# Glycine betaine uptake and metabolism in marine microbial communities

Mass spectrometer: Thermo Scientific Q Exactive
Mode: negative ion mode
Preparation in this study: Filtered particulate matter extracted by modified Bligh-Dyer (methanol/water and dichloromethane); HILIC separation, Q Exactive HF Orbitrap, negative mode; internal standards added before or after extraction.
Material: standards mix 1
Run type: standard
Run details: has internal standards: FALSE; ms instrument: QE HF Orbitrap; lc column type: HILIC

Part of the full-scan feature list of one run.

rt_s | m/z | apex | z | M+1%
908 | 60.8695 | 5.0e5 | - | -
908 | 80.0105 | 1.3e5 | - | -
909 | 157.0511 | 5.4e5 | - | -
909 | 130.0400 | 5.4e5 | - | -
909 | 134.0350 | 5.3e5 | - | -
909 | 186.0780 | 3.4e5 | - | -
909 | 216.0888 | 1.6e5 | - | -
909 | 201.0776 | 1.6e5 | - | -
909 | 228.0890 | 1.5e5 | - | -
909 | 150.0301 | 1.1e5 | - | -
910 | 163.0618 | 7.0e5 | - | -
910 | 159.0668 | 4.7e5 | - | -
910 | 254.6979 | 2.0e5 | - | -
911 | 115.0390 | 1.5e5 | - | -
912 | 61.0013 | 8.9e5 | - | -
912 | 129.0911 | 1.0e5 | - | -
913 | 60.8695 | 4.0e5 | - | -
913 | 63.9994 | 1.3e5 | - | -
913 | 123.9010 | 1.1e5 | - | -
914 | 131.0353 | 8.0e5 | - | -
914 | 118.0400 | 4.4e5 | - | -
914 | 227.8697 | 2.1e5 | - | -
914 | 61.0046 | 1.9e5 | - | -
915 | 163.0618 | 8.8e5 | - | -
915 | 122.0349 | 8.3e5 | - | -
915 | 82.0398 | 7.7e5 | - | -
915 | 171.0669 | 7.7e5 | - | -
915 | 134.0350 | 7.3e5 | - | -
915 | 105.0447 | 6.7e5 | - | -
915 | 81.0446 | 6.4e5 | - | -
915 | 107.0240 | 6.4e5 | - | -
915 | 108.0192 | 6.2e5 | - | -
915 | 150.0664 | 6.2e5 | - | -
915 | 110.0348 | 6.0e5 | - | -
915 | 95.0239 | 6.0e5 | - | -
915 | 65.9972 | 5.8e5 | - | -
915 | 61.0174 | 5.6e5 | - | -
915 | 124.0506 | 5.3e5 | - | -
915 | 123.0554 | 5.1e5 | - | -
915 | 175.0619 | 5.0e5 | - | -
915 | 162.0665 | 4.9e5 | - | -
915 | 189.0776 | 4.8e5 | - | -
915 | 99.0188 | 4.6e5 | - | -
915 | 111.0552 | 4.4e5 | - | -
915 | 121.0396 | 4.4e5 | - | -
915 | 138.0663 | 4.4e5 | - | -
915 | 149.0459 | 4.3e5 | - | -
915 | 147.0667 | 4.0e5 | - | -
915 | 186.0780 | 3.6e5 | - | -
915 | 177.0775 | 3.6e5 | - | -
915 | 69.0082 | 3.5e5 | - | -
915 | 125.0346 | 3.4e5 | - | -
915 | 144.0558 | 3.1e5 | - | -
915 | 97.0396 | 3.0e5 | - | -
915 | 111.0189 | 2.9e5 | - | -
915 | 146.0715 | 2.5e5 | - | -
915 | 238.9485 | 2.5e5 | - | -
915 | 173.0825 | 2.3e5 | - | -
915 | 108.0556 | 2.3e5 | - | -
915 | 84.0192 | 2.3e5 | - | -
915 | 140.0456 | 2.1e5 | - | -
915 | 164.0458 | 1.9e5 | - | -
915 | 135.0303 | 1.7e5 | - | -
915 | 200.0937 | 1.5e5 | - | -
915 | 191.0933 | 1.4e5 | - | -
915 | 204.0888 | 1.3e5 | - | -
915 | 213.0889 | 1.3e5 | - | -
917 | 61.0270 | 2.9e5 | - | -
918 | 61.0430 | 1.2e5 | - | -
920 | 157.0116 | 1.0e5 | - | -
922 | 202.0730 | 2.5e5 | - | -
922 | 119.0240 | 2.4e5 | - | -
922 | 113.0346 | 2.3e5 | - | -
922 | 96.0556 | 2.1e5 | - | -
922 | 94.0286 | 1.7e5 | - | -
922 | 120.0192 | 1.5e5 | - | -
922 | 100.0393 | 1.4e5 | - | -
922 | 193.0724 | 1.4e5 | - | -
922 | 166.0615 | 1.1e5 | - | -
923 | 131.0353 | 7.5e5 | - | -
923 | 121.0509 | 7.1e5 | - | -
923 | 105.0447 | 6.6e5 | - | -
923 | 130.0401 | 6.3e5 | - | -
923 | 120.0557 | 6.3e5 | - | -
923 | 159.0668 | 5.2e5 | - | -
923 | 133.0510 | 4.7e5 | - | -
923 | 93.0082 | 3.5e5 | - | -
923 | 105.9347 | 3.2e5 | - | -
923 | 187.0620 | 2.4e5 | - | -
923 | 160.0508 | 2.4e5 | - | -
923 | 133.0397 | 2.3e5 | - | -
923 | 161.0460 | 2.3e5 | - | -
923 | 89.0133 | 2.2e5 | - | -
923 | 116.0243 | 2.2e5 | - | -
923 | 172.0622 | 2.2e5 | - | -
923 | 152.0457 | 2.1e5 | - | -
923 | 146.0351 | 2.0e5 | - | -
923 | 201.0778 | 1.8e5 | - | -
923 | 225.0892 | 1.6e5 | - | -
923 | 183.0670 | 1.5e5 | - | -
